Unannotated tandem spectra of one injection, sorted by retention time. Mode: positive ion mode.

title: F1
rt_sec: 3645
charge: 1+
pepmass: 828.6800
x: [184.010, 629.544, 643.602, 666.693, 687.630, 769.509, 810.631]
ab: [100, 15, 4, 74, 47, 5, 9]

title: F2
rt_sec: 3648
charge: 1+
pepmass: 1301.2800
x: [508.790, 621.693, 765.563, 961.336, 962.665, 1090.693, 1253.528, 1257.087, 1271.751, 1283.790]
ab: [24, 19, 22, 33, 100, 21, 30, 33, 23, 19]

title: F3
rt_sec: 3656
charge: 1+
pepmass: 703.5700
x: [184.024, 184.807, 339.267, 340.279, 364.260, 365.251, 685.581]
ab: [100, 5, 3, 4, 17, 15, 18]

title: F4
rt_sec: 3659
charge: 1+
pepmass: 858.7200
x: [184.005, 184.980, 185.993, 696.712, 717.680]
ab: [100, 21, 5, 76, 4]

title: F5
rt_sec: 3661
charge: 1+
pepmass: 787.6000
x: [183.989, 184.969, 392.254, 393.259, 395.334, 396.329, 448.318, 449.316, 769.634]
ab: [100, 11, 12, 10, 4, 4, 5, 6, 9]

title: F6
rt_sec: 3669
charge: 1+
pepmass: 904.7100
x: [184.001, 358.346, 594.475, 605.595, 721.645, 763.675, 768.606, 844.714, 845.619, 887.761]
ab: [100, 11, 9, 10, 10, 10, 9, 7, 94, 9]

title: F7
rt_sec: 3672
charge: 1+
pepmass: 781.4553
x: [339.974, 389.399, 392.235, 407.389, 640.665, 656.662, 721.561, 722.472, 763.644, 764.412]
ab: [13, 41, 3, 100, 4, 4, 4, 4, 6, 25]

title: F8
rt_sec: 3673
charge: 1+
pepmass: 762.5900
x: [184.011, 185.001, 186.030, 378.290, 577.526, 621.618, 762.582]
ab: [100, 25, 9, 3, 35, 38, 4]

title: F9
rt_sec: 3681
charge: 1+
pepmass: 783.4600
x: [124.999, 146.981, 184.072, 185.076, 578.518]
ab: [4, 22, 100, 12, 3]

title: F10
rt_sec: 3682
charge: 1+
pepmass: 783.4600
x: [183.992, 407.408, 408.406, 409.410, 599.506, 600.501, 642.585, 723.501, 724.503, 766.447]
ab: [33, 11, 6, 11, 15, 18, 7, 88, 100, 9]

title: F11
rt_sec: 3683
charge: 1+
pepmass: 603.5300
x: [247.188, 252.212, 263.175, 265.200, 319.234, 321.224, 341.269, 529.487, 585.474, 603.538]
ab: [11, 6, 10, 62, 8, 15, 19, 14, 7, 100]

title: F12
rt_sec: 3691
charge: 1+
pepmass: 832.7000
x: [184.007, 184.997, 185.999, 690.672, 691.701]
ab: [100, 21, 4, 3, 25]

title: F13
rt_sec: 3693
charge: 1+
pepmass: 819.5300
x: [184.020, 185.022, 321.949, 445.453, 463.453, 634.682, 695.649, 800.710, 801.802, 802.537]
ab: [100, 17, 11, 45, 91, 14, 8, 11, 10, 13]

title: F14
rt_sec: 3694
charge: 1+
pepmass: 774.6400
x: [183.997, 184.884, 385.245, 390.247, 633.590, 731.470, 756.484, 774.641]
ab: [100, 4, 4, 12, 18, 6, 4, 4]

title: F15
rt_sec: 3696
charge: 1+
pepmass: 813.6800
x: [183.986, 184.811, 474.419, 475.339, 627.551, 628.541, 651.627, 754.497, 755.496, 795.664]
ab: [92, 5, 8, 11, 10, 100, 5, 7, 9, 35]

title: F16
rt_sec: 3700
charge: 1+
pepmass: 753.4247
x: [339.987, 361.311, 362.275, 364.183, 379.350, 392.282, 393.275, 612.582, 735.590, 736.381]
ab: [20, 53, 20, 16, 100, 82, 80, 17, 38, 35]

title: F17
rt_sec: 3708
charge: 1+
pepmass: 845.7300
x: [184.005, 184.994, 186.040, 660.625, 681.741, 682.710, 683.709, 704.774, 826.801, 827.744]
ab: [100, 26, 7, 23, 5, 7, 22, 25, 7, 40]

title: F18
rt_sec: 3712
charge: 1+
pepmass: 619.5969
x: [135.093, 205.160, 233.179, 261.211, 297.230, 345.318, 363.355, 373.423, 391.455, 601.492]
ab: [5, 5, 5, 5, 5, 43, 100, 10, 15, 8]

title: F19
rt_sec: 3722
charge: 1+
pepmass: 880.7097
x: [183.999, 594.490, 739.715, 820.670, 821.655]
ab: [100, 3, 9, 3, 17]

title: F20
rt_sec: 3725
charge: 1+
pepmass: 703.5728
x: [183.977, 339.220, 340.231, 364.228, 365.202, 685.562]
ab: [100, 3, 4, 14, 13, 19]

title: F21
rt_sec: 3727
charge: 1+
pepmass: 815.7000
x: [183.988, 392.260, 393.259, 423.365, 424.364, 476.365, 477.364, 630.538, 653.688, 797.671]
ab: [100, 22, 19, 8, 9, 7, 9, 14, 5, 32]

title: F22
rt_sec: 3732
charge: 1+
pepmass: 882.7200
x: [183.997, 184.958, 197.002, 237.055, 622.524, 681.640, 741.698, 823.649, 865.802, 882.723]
ab: [87, 12, 100, 8, 21, 38, 28, 12, 61, 20]

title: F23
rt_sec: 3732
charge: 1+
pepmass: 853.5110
x: [146.981, 164.007, 184.072, 185.076, 647.630, 648.632, 669.611, 670.626, 793.604, 794.609]
ab: [17, 3, 100, 6, 8, 4, 5, 3, 10, 7]

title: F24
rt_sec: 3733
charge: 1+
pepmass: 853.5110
x: [183.984, 479.479, 711.681, 712.651, 793.612, 794.604, 809.669, 810.697, 836.427]
ab: [9, 84, 4, 13, 100, 64, 5, 3, 86]

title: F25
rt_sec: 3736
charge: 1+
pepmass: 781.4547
x: [339.982, 389.384, 392.273, 393.270, 407.389, 640.625, 721.507, 722.485, 763.840, 764.477]
ab: [14, 43, 7, 7, 100, 9, 14, 10, 14, 19]

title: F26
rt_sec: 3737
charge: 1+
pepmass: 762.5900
x: [184.001, 184.984, 186.007, 577.511, 621.601]
ab: [100, 25, 9, 30, 24]

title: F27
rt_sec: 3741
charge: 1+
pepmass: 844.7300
x: [184.017, 185.024, 659.605, 703.676, 825.770, 826.746]
ab: [100, 11, 10, 31, 11, 25]

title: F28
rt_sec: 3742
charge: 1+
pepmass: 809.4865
x: [183.999, 339.949, 417.414, 435.427, 625.603, 628.602, 629.627, 749.528, 750.523, 792.249]
ab: [25, 11, 46, 100, 5, 5, 3, 28, 19, 25]

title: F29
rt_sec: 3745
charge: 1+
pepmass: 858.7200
x: [183.980, 184.958, 282.938, 474.363, 561.465, 599.485, 673.571, 696.682, 717.697, 841.775]
ab: [100, 26, 26, 11, 13, 15, 13, 68, 9, 21]

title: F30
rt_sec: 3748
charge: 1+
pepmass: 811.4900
x: [184.007, 417.414, 419.428, 435.437, 436.453, 437.456, 630.636, 631.633, 751.563, 794.438]
ab: [39, 46, 37, 100, 66, 91, 61, 35, 40, 39]

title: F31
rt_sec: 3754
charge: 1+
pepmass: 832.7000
x: [184.010, 184.992, 185.971, 691.668, 706.497, 773.493, 814.657]
ab: [100, 19, 4, 19, 4, 5, 3]

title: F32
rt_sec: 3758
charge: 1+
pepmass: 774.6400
x: [183.997, 185.029, 385.232, 390.240, 589.523, 633.568, 731.489, 756.542]
ab: [100, 3, 5, 16, 3, 17, 8, 4]

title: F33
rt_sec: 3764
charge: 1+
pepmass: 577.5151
x: [149.121, 237.213, 239.173, 247.252, 265.206, 321.242, 503.477, 559.566, 569.116, 577.511]
ab: [3, 4, 18, 8, 34, 11, 7, 3, 4, 100]

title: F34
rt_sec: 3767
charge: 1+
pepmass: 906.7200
x: [183.995, 286.969, 594.505, 605.697, 646.547, 723.604, 770.691, 847.716, 888.631, 889.679]
ab: [100, 8, 7, 6, 8, 7, 7, 18, 8, 10]

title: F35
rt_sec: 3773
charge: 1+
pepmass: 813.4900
x: [183.997, 419.460, 436.418, 437.414, 475.366, 627.575, 628.547, 753.502, 795.684, 796.526]
ab: [86, 6, 7, 18, 6, 13, 100, 11, 26, 7]

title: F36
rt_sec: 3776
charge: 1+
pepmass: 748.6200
x: [184.010, 185.003, 185.980, 364.250, 385.232, 390.217, 520.584, 563.536, 607.557, 730.531]
ab: [100, 9, 3, 97, 37, 7, 4, 4, 24, 17]

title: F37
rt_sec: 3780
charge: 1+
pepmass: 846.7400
x: [184.001, 184.983, 575.601, 661.625, 667.627, 705.628, 787.615, 827.766, 828.745]
ab: [100, 13, 5, 42, 3, 5, 3, 3, 14]

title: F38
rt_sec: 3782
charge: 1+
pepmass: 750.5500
x: [184.026, 359.214, 361.219, 364.222, 365.213, 387.260, 390.229, 392.259, 609.518, 732.541]
ab: [8, 7, 14, 100, 9, 45, 61, 24, 21, 29]

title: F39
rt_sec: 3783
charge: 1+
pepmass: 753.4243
x: [361.268, 362.209, 364.228, 365.278, 379.339, 392.250, 393.265, 612.544, 735.532, 736.371]
ab: [48, 24, 21, 13, 66, 100, 93, 25, 41, 31]

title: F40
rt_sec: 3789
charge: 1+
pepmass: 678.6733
x: [184.003, 294.259, 312.348, 384.351, 385.345, 622.511, 623.442, 660.660, 661.552, 678.667]
ab: [2, 2, 4, 8, 1, 1, 1, 20, 6, 100]

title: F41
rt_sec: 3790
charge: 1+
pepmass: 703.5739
x: [183.975, 339.227, 340.225, 364.220, 365.221, 685.558]
ab: [100, 4, 4, 17, 15, 22]

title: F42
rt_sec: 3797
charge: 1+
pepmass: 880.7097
x: [184.011, 579.535, 607.567, 621.485, 739.664, 821.640, 837.715, 862.764, 863.703, 880.717]
ab: [100, 11, 8, 15, 12, 24, 12, 6, 6, 22]

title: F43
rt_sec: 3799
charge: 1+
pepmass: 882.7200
x: [184.014, 282.985, 622.501, 623.500, 741.739, 795.573, 823.672, 839.686, 864.589, 865.767]
ab: [100, 8, 15, 11, 4, 5, 8, 5, 5, 5]

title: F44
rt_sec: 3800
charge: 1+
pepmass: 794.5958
x: [184.040, 184.838, 264.247, 521.518, 523.491, 549.495, 614.661, 632.675, 653.580, 735.573]
ab: [100, 6, 10, 9, 17, 8, 19, 8, 78, 26]

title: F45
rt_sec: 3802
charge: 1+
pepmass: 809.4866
x: [184.000, 339.960, 417.426, 435.406, 684.684, 749.501, 750.525, 791.768, 792.455]
ab: [11, 11, 41, 100, 5, 11, 8, 4, 18]

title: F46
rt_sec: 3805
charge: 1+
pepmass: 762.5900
x: [183.995, 184.986, 185.988, 378.222, 577.501, 621.658, 762.598]
ab: [100, 26, 10, 4, 33, 10, 3]

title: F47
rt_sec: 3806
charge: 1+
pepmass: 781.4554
x: [340.003, 389.393, 392.290, 393.243, 407.370, 640.602, 721.594, 722.494, 763.505, 764.418]
ab: [13, 44, 14, 11, 100, 17, 16, 17, 15, 33]

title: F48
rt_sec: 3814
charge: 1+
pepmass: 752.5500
x: [361.246, 364.239, 389.290, 392.294, 453.385, 479.413, 507.425, 611.542, 709.519, 734.561]
ab: [25, 17, 7, 100, 4, 5, 4, 13, 5, 18]

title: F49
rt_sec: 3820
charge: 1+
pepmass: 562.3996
x: [279.250, 280.217, 378.962, 394.426, 502.417, 503.385, 506.342, 527.400, 544.481, 545.420]
ab: [9, 23, 7, 8, 10, 9, 12, 6, 100, 34]

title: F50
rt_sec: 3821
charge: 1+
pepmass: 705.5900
x: [184.008, 184.995, 453.215, 579.357, 580.367, 687.588]
ab: [100, 6, 6, 64, 4, 10]

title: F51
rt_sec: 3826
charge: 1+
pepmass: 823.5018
x: [183.996, 339.871, 431.445, 449.429, 550.522, 642.704, 763.660, 764.586, 805.709, 806.531]
ab: [28, 14, 52, 100, 10, 9, 10, 12, 11, 18]

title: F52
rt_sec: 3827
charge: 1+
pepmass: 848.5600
x: [184.038, 322.004, 473.522, 474.515, 491.522, 492.521, 549.504, 575.543, 577.511, 831.625]
ab: [51, 18, 20, 69, 32, 100, 23, 17, 22, 25]

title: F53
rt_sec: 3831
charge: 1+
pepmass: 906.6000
x: [184.014, 594.618, 605.591, 646.584, 651.657, 723.737, 821.739, 847.677, 888.834, 889.746]
ab: [64, 8, 8, 17, 8, 6, 6, 100, 11, 16]

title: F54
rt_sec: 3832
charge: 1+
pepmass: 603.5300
x: [149.148, 247.194, 263.173, 265.188, 267.191, 319.196, 321.238, 341.275, 529.496, 585.466]
ab: [6, 19, 14, 100, 10, 16, 23, 32, 18, 12]

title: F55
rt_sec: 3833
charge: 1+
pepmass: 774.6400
x: [184.008, 184.968, 385.223, 390.232, 589.552, 633.592, 731.470, 756.541, 774.639]
ab: [100, 3, 6, 19, 4, 19, 11, 5, 5]

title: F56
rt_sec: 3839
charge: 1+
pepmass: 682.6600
x: [264.267, 294.313, 295.317, 312.324, 313.328, 314.332, 369.389, 370.394, 646.675, 664.683]
ab: [25, 5, 8, 12, 18, 5, 8, 8, 5, 100]

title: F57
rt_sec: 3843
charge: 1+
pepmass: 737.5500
x: [183.978, 263.243, 475.327, 591.628, 601.571, 611.448, 613.567, 663.425, 719.627, 720.648]
ab: [87, 85, 48, 60, 41, 66, 74, 45, 100, 37]

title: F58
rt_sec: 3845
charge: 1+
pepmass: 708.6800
x: [184.015, 185.015, 185.984, 358.372, 359.326, 563.667, 582.440, 585.563, 690.715, 691.597]
ab: [100, 32, 18, 14, 19, 28, 18, 21, 79, 16]

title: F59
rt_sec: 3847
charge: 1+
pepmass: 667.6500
x: [313.223, 314.194, 315.233, 544.550, 649.632, 650.596]
ab: [13, 21, 11, 4, 100, 3]

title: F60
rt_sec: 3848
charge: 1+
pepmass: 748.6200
x: [183.993, 184.967, 364.214, 385.230, 390.257, 563.507, 607.536, 705.494, 730.508, 748.611]
ab: [84, 9, 100, 37, 7, 4, 25, 4, 19, 5]

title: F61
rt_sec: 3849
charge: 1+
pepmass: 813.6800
x: [184.025, 207.951, 606.547, 627.521, 628.552, 673.583, 726.618, 754.627, 755.508, 795.759]
ab: [78, 6, 6, 11, 100, 4, 5, 5, 8, 22]

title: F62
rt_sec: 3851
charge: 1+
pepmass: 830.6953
x: [184.027, 575.464, 668.653, 689.656, 705.506, 771.491, 813.798]
ab: [100, 3, 9, 45, 13, 5, 4]

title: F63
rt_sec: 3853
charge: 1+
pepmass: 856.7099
x: [184.004, 537.536, 715.735, 769.576, 797.721, 838.876, 839.707, 856.721]
ab: [100, 3, 4, 5, 3, 4, 4, 13]

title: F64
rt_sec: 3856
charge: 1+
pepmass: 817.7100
x: [183.999, 184.945, 495.431, 496.452, 550.484, 632.638, 676.682, 691.419, 799.686, 800.690]
ab: [100, 7, 14, 23, 10, 17, 9, 9, 15, 20]

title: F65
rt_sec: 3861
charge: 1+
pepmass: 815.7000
x: [183.997, 477.359, 630.556, 653.748, 797.690, 799.640]
ab: [100, 4, 20, 4, 23, 3]

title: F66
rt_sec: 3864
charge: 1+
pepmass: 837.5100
x: [339.960, 445.459, 463.431, 652.550, 778.617, 820.357]
ab: [11, 53, 100, 15, 10, 12]

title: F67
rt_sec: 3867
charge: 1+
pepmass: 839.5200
x: [445.485, 446.443, 447.488, 463.464, 464.478, 465.458, 654.558, 658.663, 780.636, 822.488]
ab: [44, 33, 49, 96, 69, 100, 57, 21, 23, 32]

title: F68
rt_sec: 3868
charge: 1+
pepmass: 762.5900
x: [183.989, 184.996, 186.000, 378.315, 577.520, 621.580]
ab: [100, 26, 11, 4, 37, 7]

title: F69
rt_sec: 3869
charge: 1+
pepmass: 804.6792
x: [183.998, 420.296, 521.549, 522.506, 533.462, 605.579, 619.542, 663.583, 745.482, 786.747]
ab: [100, 4, 4, 13, 5, 36, 6, 6, 7, 11]

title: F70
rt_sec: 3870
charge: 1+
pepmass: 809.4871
x: [184.020, 340.076, 417.427, 435.423, 537.512, 625.574, 749.529, 750.555, 791.766, 792.516]
ab: [39, 12, 45, 100, 10, 9, 55, 49, 9, 19]

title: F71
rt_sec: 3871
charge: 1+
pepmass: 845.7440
x: [184.008, 184.945, 548.550, 574.507, 660.597, 705.502, 719.520, 720.530, 827.683, 828.779]
ab: [100, 5, 6, 9, 11, 10, 33, 8, 16, 9]

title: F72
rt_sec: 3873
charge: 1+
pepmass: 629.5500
x: [267.159, 271.201, 289.201, 341.264, 342.267, 343.288, 345.254, 503.399, 611.597, 629.555]
ab: [6, 9, 6, 100, 38, 23, 23, 6, 4, 31]

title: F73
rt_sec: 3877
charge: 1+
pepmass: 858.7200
x: [184.007, 184.983, 282.986, 561.531, 577.476, 599.594, 673.601, 696.700, 717.703, 841.775]
ab: [100, 7, 13, 5, 6, 6, 6, 10, 26, 6]

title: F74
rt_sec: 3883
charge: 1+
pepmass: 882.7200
x: [183.988, 282.948, 535.500, 536.497, 537.443, 622.565, 623.492, 823.738, 864.640, 865.690]
ab: [100, 15, 16, 26, 24, 29, 27, 28, 15, 90]

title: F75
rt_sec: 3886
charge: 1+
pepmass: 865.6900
x: [196.990, 198.005, 669.606, 681.608, 769.659, 783.628, 806.644, 833.711, 834.716, 847.652]
ab: [100, 39, 28, 24, 18, 50, 60, 64, 32, 53]

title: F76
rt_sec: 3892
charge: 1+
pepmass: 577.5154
x: [135.042, 197.029, 237.178, 239.180, 247.204, 265.211, 313.259, 321.240, 503.461, 559.481]
ab: [9, 17, 10, 53, 23, 100, 9, 28, 21, 11]

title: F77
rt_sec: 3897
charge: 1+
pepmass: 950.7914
x: [610.763, 623.390, 647.315, 649.603, 651.590, 669.436, 865.842, 868.715, 932.608, 933.649]
ab: [27, 27, 37, 33, 43, 34, 45, 24, 43, 100]

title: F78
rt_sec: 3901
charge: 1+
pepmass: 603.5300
x: [197.072, 247.205, 263.161, 265.183, 319.213, 321.246, 341.259, 529.521, 547.498, 585.476]
ab: [8, 22, 13, 100, 16, 24, 38, 23, 7, 11]

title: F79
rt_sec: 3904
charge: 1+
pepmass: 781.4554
x: [389.369, 407.364, 508.432, 509.437, 510.462, 536.468, 640.588, 722.529, 763.820, 764.643]
ab: [51, 100, 23, 24, 38, 44, 32, 32, 25, 34]

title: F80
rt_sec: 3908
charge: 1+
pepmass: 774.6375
x: [184.013, 185.002, 385.237, 390.245, 589.503, 633.662, 731.516, 732.536, 756.596]
ab: [100, 4, 6, 21, 4, 19, 14, 4, 4]

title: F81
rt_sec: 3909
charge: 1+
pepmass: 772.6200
x: [184.007, 184.907, 504.389, 631.591, 729.616, 730.542, 772.611]
ab: [100, 4, 4, 28, 11, 3, 5]

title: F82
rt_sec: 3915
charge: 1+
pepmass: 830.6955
x: [183.974, 184.843, 509.431, 563.546, 668.657, 689.640, 705.518, 771.478, 812.642, 813.694]
ab: [100, 3, 8, 4, 10, 45, 7, 6, 3, 6]

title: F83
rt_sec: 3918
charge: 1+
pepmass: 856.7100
x: [184.005, 509.440, 523.550, 535.491, 537.589, 583.441, 597.492, 611.489, 769.576, 839.723]
ab: [100, 11, 9, 29, 7, 8, 8, 9, 8, 43]

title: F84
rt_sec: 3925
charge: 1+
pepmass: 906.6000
x: [184.014, 561.640, 579.369, 605.527, 607.713, 646.562, 650.582, 770.589, 847.620, 889.668]
ab: [16, 6, 5, 4, 5, 11, 5, 5, 100, 12]

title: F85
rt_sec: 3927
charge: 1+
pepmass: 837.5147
x: [184.073, 339.980, 445.444, 463.461, 565.568, 651.592, 652.554, 777.620, 778.638, 820.590]
ab: [7, 10, 50, 100, 4, 5, 42, 7, 24, 12]

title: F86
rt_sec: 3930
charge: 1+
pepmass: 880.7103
x: [184.011, 579.534, 607.669, 621.493, 793.514, 821.647, 822.554, 862.717, 863.701]
ab: [18, 8, 7, 13, 4, 100, 5, 6, 4]

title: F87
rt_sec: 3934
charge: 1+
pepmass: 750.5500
x: [359.283, 361.247, 364.250, 365.247, 387.282, 390.274, 392.281, 609.529, 694.590, 732.564]
ab: [6, 13, 100, 7, 43, 57, 20, 17, 7, 28]

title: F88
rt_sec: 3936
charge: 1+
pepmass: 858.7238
x: [184.005, 282.982, 549.576, 559.468, 561.486, 573.495, 587.489, 601.529, 603.548, 841.748]
ab: [100, 5, 10, 16, 8, 10, 13, 5, 22, 20]

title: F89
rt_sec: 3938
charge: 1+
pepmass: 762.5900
x: [184.002, 184.995, 186.001, 378.247, 577.538, 621.538]
ab: [100, 26, 10, 5, 35, 6]

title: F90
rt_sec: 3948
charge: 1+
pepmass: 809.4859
x: [184.015, 339.924, 417.427, 435.415, 536.506, 537.469, 538.495, 749.527, 750.534, 792.469]
ab: [41, 13, 46, 100, 19, 25, 24, 61, 60, 22]

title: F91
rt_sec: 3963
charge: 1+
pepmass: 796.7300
x: [496.477, 497.477, 522.499, 523.500, 524.508, 525.516, 550.535, 551.507, 579.568, 779.740]
ab: [59, 56, 38, 54, 25, 26, 78, 100, 31, 23]

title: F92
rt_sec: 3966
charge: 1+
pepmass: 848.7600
x: [547.482, 548.476, 549.473, 551.496, 575.510, 576.517, 577.497, 603.529, 605.533, 831.723]
ab: [17, 51, 70, 9, 34, 76, 100, 12, 10, 42]

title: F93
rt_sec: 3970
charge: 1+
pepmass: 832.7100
x: [183.997, 535.462, 559.460, 561.469, 563.496, 575.533, 577.516, 706.576, 773.470, 815.715]
ab: [100, 7, 10, 14, 9, 7, 12, 8, 7, 16]

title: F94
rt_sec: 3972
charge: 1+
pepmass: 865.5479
x: [339.938, 473.468, 491.482, 848.499]
ab: [10, 52, 100, 11]

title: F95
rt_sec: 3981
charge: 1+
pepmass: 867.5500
x: [339.932, 341.965, 473.478, 474.476, 475.500, 491.493, 492.504, 493.495, 782.566, 850.476]
ab: [12, 9, 46, 29, 57, 72, 56, 100, 7, 25]

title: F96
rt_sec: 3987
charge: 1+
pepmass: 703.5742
x: [184.013, 339.248, 340.250, 364.210, 365.220, 685.571]
ab: [100, 4, 5, 15, 15, 19]

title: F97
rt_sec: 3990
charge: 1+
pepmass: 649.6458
x: [155.181, 183.111, 211.177, 239.162, 253.215, 297.211, 337.319, 375.370, 393.355, 631.539]
ab: [36, 41, 40, 55, 45, 53, 64, 100, 96, 67]

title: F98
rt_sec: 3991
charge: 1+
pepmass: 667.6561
x: [283.289, 284.303, 309.320, 311.303, 543.594, 544.609, 611.423, 649.745, 650.666, 659.250]
ab: [14, 16, 12, 11, 29, 35, 35, 100, 10, 43]

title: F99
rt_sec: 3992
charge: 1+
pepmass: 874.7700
x: [573.480, 574.499, 575.506, 576.520, 577.524, 601.532, 602.539, 603.547, 839.748, 857.771]
ab: [10, 28, 43, 23, 29, 18, 24, 35, 14, 100]

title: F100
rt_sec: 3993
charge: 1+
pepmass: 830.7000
x: [184.012, 573.479, 574.584, 601.592, 602.517, 668.744, 689.660, 705.465, 771.573, 812.752]
ab: [100, 14, 17, 7, 7, 11, 48, 6, 7, 13]

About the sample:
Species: Homo sapiens
Instrument: LTQ Orbitrap Velos
Preparation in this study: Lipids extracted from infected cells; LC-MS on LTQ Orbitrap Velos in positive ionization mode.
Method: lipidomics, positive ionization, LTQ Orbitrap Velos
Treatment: icSARS-CoV infection
Dose: MOI 5
Strain: 2B4
Time: 72 h post-infection
Material: cells
Dataset: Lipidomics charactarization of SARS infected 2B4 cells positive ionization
